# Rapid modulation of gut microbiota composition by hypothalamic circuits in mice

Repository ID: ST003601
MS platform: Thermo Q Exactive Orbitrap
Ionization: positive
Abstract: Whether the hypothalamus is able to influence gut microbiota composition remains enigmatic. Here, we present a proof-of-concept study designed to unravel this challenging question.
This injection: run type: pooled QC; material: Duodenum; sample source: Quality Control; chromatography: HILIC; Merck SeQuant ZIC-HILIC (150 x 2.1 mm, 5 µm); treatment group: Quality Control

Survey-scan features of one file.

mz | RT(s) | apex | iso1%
130.159 | 1280 | 1.4e6 | -
144.982 | 1280 | 1.3e6 | -
88.076 | 1280 | 1.2e6 | -
141.113 | 1283 | 4.9e5 | -
96.057 | 1283 | 3.4e4 | -
142.938 | 1286 | 3.8e4 | -
164.107 | 1286 | 3.4e4 | -
216.196 | 1293 | 2.9e4 | -
156.065 | 1306 | 2.8e4 | -
72.081 | 1309 | 1.1e6 | 4
111.089 | 1309 | 5.2e4 | -
108.057 | 1312 | 6.5e4 | -
141.113 | 1315 | 4.3e5 | -
115.069 | 1315 | 3.6e5 | -
94.053 | 1315 | 3.3e5 | -
164.920 | 1319 | 2.7e4 | -
83.081 | 1325 | 1.0e5 | -
81.065 | 1325 | 3.2e4 | -
82.048 | 1331 | 5.5e5 | 3
79.990 | 1331 | 4.9e5 | -
84.057 | 1331 | 3.6e5 | -
76.039 | 1331 | 2.9e5 | -
60.081 | 1331 | 2.5e5 | -
142.948 | 1331 | 8.6e4 | -
355.339 | 1331 | 3.0e4 | -
182.985 | 1335 | 1.2e6 | -
172.133 | 1335 | 4.0e4 | -
81.026 | 1335 | 3.3e4 | -
190.126 | 1335 | 2.9e4 | -
130.159 | 1338 | 1.4e6 | -
96.057 | 1338 | 3.5e4 | -
132.003 | 1341 | 3.4e4 | -
174.135 | 1344 | 5.6e4 | -
114.062 | 1344 | 5.3e4 | -
90.977 | 1351 | 1.4e5 | -
238.099 | 1351 | 7.6e4 | -
223.961 | 1351 | 4.1e4 | -
227.925 | 1351 | 3.7e4 | -
128.143 | 1351 | 3.6e4 | -
95.057 | 1351 | 3.2e4 | -
236.907 | 1351 | 3.0e4 | -
191.962 | 1351 | 2.7e4 | -
90.055 | 1354 | 1.2e6 | -
88.076 | 1354 | 1.1e6 | -
137.046 | 1354 | 6.7e5 | -
141.113 | 1354 | 5.0e5 | -
69.045 | 1354 | 2.0e5 | -
154.990 | 1354 | 6.6e4 | -
199.917 | 1354 | 4.1e4 | -
197.001 | 1357 | 4.8e5 | 7
76.039 | 1357 | 3.1e5 | -
209.946 | 1357 | 1.7e5 | -
108.057 | 1357 | 5.6e4 | -
226.936 | 1357 | 5.5e4 | -
232.912 | 1357 | 2.7e4 | -
183.989 | 1360 | 7.4e4 | -
155.974 | 1360 | 3.9e4 | -
95.063 | 1360 | 3.4e4 | -
165.112 | 1360 | 3.1e4 | -
60.081 | 1364 | 2.6e5 | -
257.934 | 1364 | 3.5e4 | -
215.979 | 1367 | 3.7e4 | -
135.003 | 1370 | 6.6e4 | -
90.055 | 1380 | 1.1e6 | -
141.113 | 1383 | 4.5e5 | -
277.922 | 1383 | 5.7e4 | -
137.046 | 1386 | 6.8e5 | -
95.057 | 1386 | 2.8e4 | -
181.899 | 1389 | 3.4e4 | -
114.062 | 1393 | 4.5e4 | -
83.058 | 1396 | 2.9e5 | -
60.081 | 1396 | 2.6e5 | -
192.944 | 1396 | 2.6e5 | -
208.918 | 1396 | 1.1e5 | -
83.081 | 1396 | 1.1e5 | -
175.954 | 1396 | 8.5e4 | -
293.895 | 1396 | 3.1e4 | -
243.941 | 1396 | 3.0e4 | -
81.042 | 1399 | 8.3e4 | -
250.903 | 1402 | 5.0e4 | -
139.915 | 1402 | 2.8e4 | -
165.925 | 1405 | 1.0e5 | -
286.692 | 1405 | 3.1e4 | -
88.076 | 1408 | 1.2e6 | -
137.046 | 1408 | 7.3e5 | -
116.071 | 1408 | 7.1e5 | -
141.113 | 1408 | 4.6e5 | -
94.053 | 1408 | 3.4e5 | -
76.039 | 1408 | 2.8e5 | -
173.078 | 1408 | 2.4e5 | -
168.123 | 1408 | 1.9e5 | -
60.045 | 1408 | 1.9e5 | -
123.085 | 1408 | 1.8e5 | -
158.964 | 1408 | 8.4e4 | -
114.070 | 1408 | 5.5e4 | -
182.139 | 1408 | 3.5e4 | -
95.024 | 1408 | 3.3e4 | -
150.091 | 1408 | 2.9e4 | -
139.123 | 1408 | 2.7e4 | -
84.057 | 1412 | 3.7e5 | 7
